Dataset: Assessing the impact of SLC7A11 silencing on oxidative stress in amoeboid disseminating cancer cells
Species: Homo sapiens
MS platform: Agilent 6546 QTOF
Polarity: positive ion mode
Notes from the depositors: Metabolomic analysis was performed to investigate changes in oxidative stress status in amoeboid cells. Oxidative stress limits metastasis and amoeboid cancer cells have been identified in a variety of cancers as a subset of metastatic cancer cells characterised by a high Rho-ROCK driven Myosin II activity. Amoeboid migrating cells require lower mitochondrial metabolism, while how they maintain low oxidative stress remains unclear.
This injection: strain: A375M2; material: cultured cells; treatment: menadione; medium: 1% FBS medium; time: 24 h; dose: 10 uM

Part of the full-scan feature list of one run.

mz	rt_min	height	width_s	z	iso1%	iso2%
426.158	15.51	1.7e4	6	1	36	-
441.205	15.56	8.3e3	6	1	24	-
288.286	15.58	3.6e4	5	1	22	-
310.269	15.58	9.5e3	6	-	-	-
475.388	15.58	6.5e3	5	1	43	-
1162.621	15.61	3.1e4	8	1	75	34
1178.613	15.61	1.7e4	8	1	78	37
829.269	15.61	8.2e3	7	-	-	-
1276.444	15.61	5.9e3	5	-	-	-
1038.494	15.63	2.4e4	8	1	76	27
390.332	15.63	7.6e3	5	1	33	-
710.189	15.63	6.0e3	13	-	-	-
1274.496	15.63	6.0e3	8	-	-	-
1076.401	15.64	1.4e4	5	1	51	-
1078.302	15.66	9.8e3	6	1	56	-
244.261	15.66	6.1e3	5	-	-	-
453.072	15.68	2.6e4	6	1	29	8
211.142	15.68	8.9e3	7	-	-	-
230.245	15.69	3.2e4	5	1	17	-
523.174	15.69	6.5e3	12	-	-	-
383.064	15.71	3.1e4	6	1	27	9
881.491	15.71	2.6e4	7	1	66	25
757.363	15.71	1.7e4	7	1	51	19
547.237	15.71	1.2e4	6	1	31	-
332.596	15.71	1.0e4	12	2	35	-
897.483	15.71	7.7e3	7	1	54	30
345.109	15.71	6.5e3	6	-	-	-
204.037	15.71	5.6e3	8	-	-	-
773.267	15.73	3.5e4	7	1	42	-
628.339	15.73	8.8e3	6	1	46	-
381.184	15.74	3.3e4	8	1	24	7
789.241	15.74	6.1e3	6	1	36	-
228.266	15.76	1.3e4	6	-	-	-
387.318	15.78	7.6e3	6	-	-	-
387.137	15.79	1.3e4	8	1	26	-
451.168	15.81	3.1e4	13	1	25	-
207.030	15.81	1.1e4	5	-	-	-
469.179	15.83	1.1e4	6	1	29	-
280.261	15.83	9.2e3	5	-	-	-
223.061	15.83	8.0e3	7	-	-	-
554.367	15.86	1.2e4	14	-	-	-
391.205	15.86	6.9e3	7	-	-	-
627.213	15.88	7.2e3	7	1	31	-
611.240	15.89	2.6e4	7	1	38	11
270.276	15.91	1.1e4	6	-	-	-
789.241	15.91	9.6e3	7	1	49	29
277.138	15.91	7.5e3	8	-	-	-
468.155	15.93	1.1e4	6	1	27	-
140.000	15.94	6.5e3	150	-	-	-
272.255	15.96	1.2e4	8	1	23	-
453.205	15.96	5.9e3	33	-	-	-
102.090	15.98	1.1e4	8	-	-	-
342.387	15.98	7.1e3	15	-	-	-
402.318	15.99	1.9e4	6	1	35	-
389.180	15.99	8.0e3	6	-	-	-
363.295	15.99	5.7e3	6	-	-	-
1162.621	16.01	1.9e4	7	1	78	31
1038.495	16.01	1.8e4	8	1	83	26
563.371	16.01	1.4e4	15	1	38	-
1178.615	16.01	6.4e3	8	1	68	-
296.180	16.03	5.9e3	8	-	-	-
326.375	16.04	2.0e4	10	1	31	-
341.385	16.04	1.5e4	19	-	-	-
273.107	16.04	1.4e4	8	1	27	-
898.319	16.06	7.5e3	7	1	45	-
277.250	16.09	2.3e4	23	1	27	-
410.371	16.09	1.5e4	5	1	26	-
551.205	16.09	5.8e3	7	1	33	-
249.155	16.09	5.8e3	92	-	-	-
751.286	16.14	1.1e4	6	1	49	-
309.081	16.14	8.8e3	6	-	-	-
626.239	16.14	8.6e3	24	1	53	-
291.232	16.14	7.8e3	5	-	-	-
1164.542	16.14	6.9e3	14	1	42	-
1287.670	16.16	7.3e3	8	1	67	30
469.180	16.18	1.1e4	5	1	38	-
270.276	16.19	2.5e4	6	1	20	-
538.247	16.19	1.8e4	6	1	34	-
266.105	16.19	6.5e3	6	-	-	-
172.168	16.19	6.2e3	6	-	-	-
554.367	16.23	1.5e4	7	-	-	-
380.324	16.23	8.7e3	6	-	-	-
455.221	16.24	2.5e4	8	1	27	-
271.185	16.24	1.7e4	9	1	22	-
317.150	16.26	2.6e4	6	1	23	-
486.162	16.26	1.9e4	6	1	30	-
342.370	16.26	1.2e4	5	-	-	-
1163.540	16.28	1.0e4	15	-	-	-
544.332	16.31	2.1e4	29	1	37	-
310.156	16.31	7.2e3	6	-	-	-
302.302	16.31	6.7e3	6	-	-	-
348.323	16.31	6.0e3	5	-	-	-
340.354	16.33	1.4e4	6	1	19	-
522.351	16.34	2.6e4	30	1	35	-
228.266	16.34	6.1e3	7	-	-	-
329.313	16.34	6.0e3	8	-	-	-
417.278	16.34	5.9e3	14	-	-	-
390.306	16.36	2.1e4	6	1	31	-
353.148	16.36	1.2e4	7	-	-	-
331.166	16.36	9.5e3	7	-	-	-
351.296	16.36	8.4e3	6	1	27	-
339.151	16.39	2.0e4	6	1	23	-
277.177	16.39	1.6e4	7	1	28	-
262.141	16.39	7.2e3	7	-	-	-
313.318	16.39	6.9e3	6	-	-	-
374.160	16.39	6.4e3	6	-	-	-
333.134	16.39	5.9e3	7	-	-	-
342.370	16.41	1.4e4	6	1	30	-
417.120	16.41	7.5e3	5	-	-	-
133.063	16.43	6.5e3	8	-	-	-
382.339	16.44	2.8e4	5	1	33	-
664.195	16.46	1.6e4	6	1	38	18
297.131	16.46	6.2e3	8	-	-	-
469.158	16.48	1.3e4	7	1	31	-
409.143	16.48	9.9e3	13	-	-	-
301.253	16.48	9.5e3	6	-	-	-
316.318	16.53	9.2e3	5	-	-	-
555.388	16.54	9.5e3	50	-	-	-
282.276	16.54	7.3e3	5	-	-	-
453.164	16.58	3.1e4	6	1	29	11
396.210	16.58	5.8e3	6	1	37	-
419.236	16.59	7.1e3	7	-	-	-
1038.493	16.59	6.5e3	10	-	-	-
342.370	16.61	1.7e4	5	1	23	-
340.354	16.63	1.5e4	6	-	-	-
489.299	16.63	7.7e3	13	-	-	-
769.297	16.64	2.6e4	9	1	44	16
626.240	16.64	9.0e3	9	-	-	-
785.271	16.66	6.8e3	9	1	44	-
447.122	16.68	1.0e4	7	1	35	-
451.057	16.68	6.4e3	7	-	-	-
288.919	16.68	6.2e3	159	-	-	-
429.075	16.68	5.9e3	7	1	35	-
762.391	16.69	1.6e4	7	1	50	-
388.091	16.69	1.4e4	6	1	28	-
348.322	16.69	6.2e3	5	-	-	-
886.519	16.71	8.3e3	7	1	64	24
299.180	16.73	9.5e3	8	-	-	-
118.085	16.73	7.1e3	76	-	-	-
628.196	16.73	5.8e3	7	1	43	-
515.408	16.74	6.0e3	39	-	-	-
267.277	16.74	5.6e3	6	-	-	-
340.354	16.76	1.9e4	6	1	22	-
555.393	16.76	8.4e3	24	-	-	-
316.318	16.78	2.3e4	6	1	25	-
546.348	16.78	1.1e4	47	-	-	-
1163.542	16.78	8.4e3	25	1	68	36
619.193	16.78	7.5e3	8	1	38	-
282.277	16.79	1.8e4	6	1	21	-
300.288	16.79	6.8e3	4	-	-	-
445.179	16.81	9.4e3	14	1	22	-
228.266	16.81	5.6e3	6	-	-	-
419.156	16.83	3.5e4	5	1	22	7
255.120	16.83	2.7e4	7	1	16	-
237.110	16.83	2.2e4	6	1	17	-
898.315	16.83	1.8e4	16	1	52	15
209.115	16.83	1.7e4	8	1	21	-
349.131	16.83	1.2e4	7	1	19	-
349.139	16.83	7.6e3	8	-	-	-
355.160	16.83	5.7e3	6	-	-	-
419.169	16.84	1.9e4	9	1	24	14
524.366	16.84	1.4e4	44	-	-	-
383.180	16.84	1.0e4	10	1	25	-
1067.785	16.84	8.3e3	38	1	78	43
383.323	16.84	6.2e3	5	-	-	-
232.110	16.86	1.4e4	6	-	-	-
293.067	16.86	8.4e3	7	-	-	-
439.205	16.86	7.2e3	6	-	-	-
342.370	16.88	2.7e4	8	1	22	-
403.196	16.88	2.7e4	9	1	25	-
917.594	16.88	5.8e3	10	1	73	30
1051.791	16.89	1.7e4	49	1	60	36
515.278	16.91	2.3e4	22	1	36	10
1164.543	16.91	6.4e3	33	1	32	-
374.323	16.94	2.4e4	5	1	27	-
340.355	16.94	2.0e4	5	1	24	-
569.359	16.94	1.8e4	81	1	41	22
587.299	16.96	9.9e3	18	1	40	-
453.185	16.98	3.4e4	6	1	24	8
519.171	16.98	1.0e4	6	1	30	-
277.175	16.98	9.2e3	9	1	26	-
469.159	16.98	9.1e3	6	-	-	-
453.202	16.98	6.8e3	7	-	-	-
515.352	16.99	2.6e4	10	1	32	9
789.243	16.99	2.3e4	7	1	44	21
365.310	16.99	1.7e4	6	1	29	-
316.318	16.99	8.0e3	5	-	-	-
511.246	16.99	6.3e3	16	1	35	-
343.329	16.99	5.8e3	5	-	-	-
371.324	17.01	9.4e3	8	-	-	-
537.205	17.01	7.5e3	7	1	37	-
393.304	17.01	7.1e3	8	1	32	-
449.145	17.03	2.1e4	5	1	33	-
456.195	17.03	1.0e4	13	1	46	-
372.308	17.03	9.7e3	6	-	-	-
493.370	17.06	6.3e3	10	1	49	-
513.262	17.09	1.0e4	14	1	38	-
258.277	17.11	1.8e4	6	1	23	-
380.253	17.11	1.7e4	6	1	20	-
944.656	17.11	6.4e3	32	1	50	-
402.235	17.13	1.2e4	6	1	24	-
264.266	17.13	1.1e4	6	-	-	-
555.384	17.13	9.8e3	23	1	36	-
819.510	17.13	9.7e3	20	1	61	-
514.143	17.13	8.3e3	8	1	35	-
555.392	17.13	8.0e3	12	-	-	-
319.055	17.14	1.7e4	8	-	-	-
943.655	17.14	9.9e3	32	1	54	39
498.169	17.16	5.8e3	8	1	46	-
412.318	17.18	3.4e4	5	-	-	-
507.194	17.19	1.2e4	8	1	33	-
342.370	17.23	3.2e4	5	1	29	-
256.297	17.23	1.0e4	6	-	-	-
119.084	17.24	2.6e4	7	1	17	-
460.265	17.24	2.5e4	7	1	29	-
432.234	17.24	9.1e3	7	1	29	-
135.079	17.24	8.9e3	7	-	-	-
281.136	17.24	8.2e3	7	1	29	-
499.160	17.24	7.1e3	7	-	-	-
107.084	17.24	5.6e3	8	-	-	-
967.583	17.26	1.6e4	10	1	51	28
113.058	17.28	6.0e3	15	-	-	-
305.169	17.29	5.9e3	12	-	-	-
359.143	17.33	1.2e4	6	1	26	-
391.326	17.33	6.9e3	7	-	-	-
226.949	17.33	6.4e3	48	-	-	-
340.354	17.34	2.9e4	5	1	23	-
256.261	17.34	9.9e3	32	-	-	-
429.185	17.34	7.3e3	40	1	31	-
327.175	17.34	7.3e3	6	-	-	-
439.228	17.34	6.6e3	6	-	-	-
617.243	17.36	1.8e4	10	1	43	12
329.133	17.36	1.7e4	7	-	-	-
475.320	17.36	1.0e4	21	1	38	-
251.124	17.36	7.0e3	9	-	-	-
518.440	17.36	6.1e3	4	-	-	-
395.164	17.39	3.1e4	14	1	23	-
409.339	17.39	1.7e4	6	1	34	-
504.338	17.41	1.0e4	32	1	39	-
433.339	17.43	1.6e4	6	1	35	-
393.149	17.43	1.0e4	8	-	-	-
339.118	17.44	3.6e4	7	1	19	11
331.165	17.44	2.4e4	6	1	24	-
241.141	17.44	2.2e4	6	1	17	-
107.084	17.44	1.5e4	6	-	-	-
135.079	17.44	1.5e4	7	-	-	-
269.136	17.44	1.3e4	7	-	-	-
163.074	17.44	1.3e4	7	-	-	-
339.151	17.44	1.1e4	8	-	-	-
181.120	17.44	9.7e3	6	-	-	-
209.115	17.44	9.6e3	7	-	-	-
367.163	17.44	8.8e3	6	-	-	-
345.182	17.44	7.9e3	6	-	-	-
490.286	17.48	1.5e4	7	1	34	-
468.304	17.48	1.4e4	8	1	30	-
482.356	17.48	1.0e4	29	-	-	-
359.143	17.48	7.6e3	6	-	-	-
329.227	17.48	5.8e3	9	-	-	-
104.106	17.49	2.4e4	24	-	-	-
417.140	17.51	2.2e4	6	1	36	-
305.281	17.51	1.1e4	47	1	28	-
555.392	17.53	9.6e3	6	-	-	-
963.496	17.54	1.4e4	7	1	47	24
493.242	17.54	7.5e3	7	2	47	-
351.174	17.56	9.2e3	7	-	-	-
343.148	17.58	9.3e3	9	1	29	-
194.116	17.58	8.7e3	7	-	-	-
335.216	17.59	9.2e3	12	1	22	-
471.232	17.59	6.8e3	5	-	-	-
317.103	17.59	6.3e3	75	-	-	-
495.216	17.59	6.2e3	6	-	-	-
307.074	17.61	1.2e4	7	-	-	-
437.190	17.63	3.3e4	7	1	28	-
827.463	17.63	1.2e4	7	1	45	20
449.145	17.63	9.9e3	7	1	29	-
771.512	17.63	7.6e3	12	1	65	-
454.167	17.63	6.0e3	7	-	-	-
789.419	17.64	1.7e4	7	1	48	26
318.312	17.64	1.1e4	5	1	29	-
427.169	17.64	7.7e3	19	1	32	-
235.131	17.64	7.6e3	10	-	-	-
377.163	17.64	6.6e3	8	-	-	-
415.118	17.64	6.2e3	7	-	-	-
647.387	17.66	1.3e4	8	1	50	16
913.547	17.66	9.3e3	7	1	62	32
281.293	17.68	1.2e4	6	1	24	-
475.233	17.68	6.9e3	78	-	-	-
355.299	17.68	6.0e3	6	-	-	-
371.143	17.69	8.7e3	11	1	26	-
379.163	17.69	7.9e3	7	1	27	-
357.182	17.69	7.6e3	7	-	-	-
307.222	17.71	7.2e3	9	-	-	-
516.301	17.71	6.3e3	7	-	-	-
451.190	17.73	1.6e4	6	1	38	-
412.199	17.73	1.1e4	19	1	20	-
249.107	17.74	1.4e4	7	1	17	-
555.387	17.74	1.3e4	28	1	22	-
299.099	17.74	1.0e4	6	1	26	-
539.205	17.76	2.1e4	7	1	33	-
423.196	17.76	1.2e4	6	-	-	-
103.954	17.76	1.0e4	215	-	-	-
760.581	17.76	7.4e3	11	-	-	-
342.370	17.78	1.3e4	6	1	24	-
315.153	17.78	1.0e4	8	1	23	-
310.233	17.78	9.5e3	7	-	-	-
682.351	17.81	5.9e3	6	1	38	-
407.164	17.83	2.2e4	6	1	26	-
554.868	17.83	1.7e4	58	-	-	-
1085.744	17.84	6.4e3	56	-	-	-
431.237	17.86	1.5e4	85	-	-	-
555.390	17.86	1.4e4	7	-	-	-
944.659	17.86	1.2e4	98	-	-	-
285.201	17.86	6.6e3	10	-	-	-
373.252	17.86	6.1e3	6	-	-	-
551.889	17.88	7.2e3	56	1	23	-
583.267	17.91	9.2e3	8	1	48	-
930.670	17.93	1.3e4	103	-	-	-
453.164	17.93	1.1e4	9	-	-	-
337.232	17.93	8.2e3	17	-	-	-
507.216	17.93	7.6e3	16	1	29	-
819.510	17.94	2.7e4	62	1	55	-
437.190	17.94	2.3e4	8	1	34	-
827.463	17.94	5.7e3	7	1	52	-
493.161	17.96	6.4e3	6	-	-	-
963.496	17.98	3.0e4	6	1	56	17
493.243	17.98	9.7e3	7	2	69	-
457.150	17.98	7.7e3	6	1	29	-
300.286	17.98	5.8e3	8	-	-	-
425.284	18.01	6.9e3	9	-	-	-
539.242	18.03	2.4e4	7	1	28	9
385.339	18.03	1.0e4	6	-	-	-
249.180	18.03	6.3e3	7	-	-	-
381.258	18.04	1.1e4	9	1	29	-
935.444	18.04	8.1e3	6	1	56	-
471.227	18.04	6.2e3	7	2	69	-
268.298	18.06	8.6e3	5	-	-	-
367.127	18.06	6.7e3	7	-	-	-
471.232	18.06	6.1e3	7	2	66	-
520.248	18.08	1.5e4	6	1	34	-
555.392	18.08	1.2e4	15	-	-	-
478.317	18.08	9.2e3	5	1	50	-
469.179	18.08	6.8e3	16	1	35	-
448.250	18.08	6.5e3	16	-	-	-
415.300	18.08	6.0e3	31	-	-	-
526.288	18.09	3.3e4	6	1	33	-
570.252	18.09	1.6e4	6	1	29	-
494.320	18.09	1.3e4	7	1	27	-
516.302	18.09	1.2e4	12	1	32	-
385.271	18.09	8.7e3	6	1	42	-
451.169	18.11	1.3e4	7	1	28	26
312.359	18.11	1.1e4	5	-	-	-
303.153	18.13	8.0e3	14	-	-	-
357.143	18.14	5.7e3	12	-	-	-
773.395	18.16	1.0e4	6	1	57	34
879.512	18.16	7.9e3	7	1	74	37
383.122	18.16	6.4e3	7	-	-	-
283.260	18.18	1.3e4	5	1	27	-
365.111	18.18	1.0e4	7	1	32	-
337.232	18.18	7.0e3	9	-	-	-
601.249	18.20	2.9e4	6	1	35	9
427.386	18.20	6.6e3	6	-	-	-
283.280	18.20	6.2e3	28	-	-	-
121.027	18.21	1.8e4	21	-	-	-
337.102	18.21	1.2e4	7	1	28	-
614.239	18.21	7.3e3	6	-	-	-
241.175	18.21	6.2e3	6	-	-	-
407.179	18.21	6.1e3	8	-	-	-
546.252	18.23	3.5e4	6	1	25	-
729.383	18.23	3.0e4	7	1	51	14
167.069	18.23	2.5e4	7	1	12	-
400.339	18.23	2.4e4	5	1	25	-
361.271	18.23	1.8e4	7	1	25	-
167.032	18.23	1.6e4	75	-	-	-
853.510	18.23	1.0e4	6	1	49	-
523.210	18.23	1.0e4	9	1	40	-
119.084	18.23	8.6e3	6	-	-	-
481.229	18.23	7.3e3	7	-	-	-
147.079	18.25	2.6e4	6	1	12	-
392.284	18.25	1.8e4	75	-	-	-
337.159	18.25	1.2e4	14	1	25	-
482.252	18.25	6.8e3	23	-	-	-
323.156	18.26	2.9e4	6	1	18	-
590.317	18.26	1.3e4	8	1	45	-
839.281	18.26	1.2e4	7	1	60	24
416.272	18.26	1.1e4	55	-	-	-
302.142	18.26	8.4e3	49	-	-	-
459.129	18.26	5.6e3	7	-	-	-
282.277	18.28	2.2e4	30	-	-	-
568.335	18.28	1.1e4	6	-	-	-
599.233	18.28	1.1e4	7	1	41	-
408.289	18.30	6.3e3	4	-	-	-
357.181	18.31	1.2e4	6	1	29	-
452.309	18.31	6.4e3	11	-	-	-
533.362	18.31	6.4e3	13	-	-	-
221.115	18.31	5.7e3	8	-	-	-
407.164	18.33	1.4e4	6	1	25	-
277.177	18.33	6.2e3	7	-	-	-
673.204	18.33	6.2e3	6	-	-	-
548.270	18.35	1.4e4	6	1	42	-
526.289	18.35	1.3e4	7	1	32	-
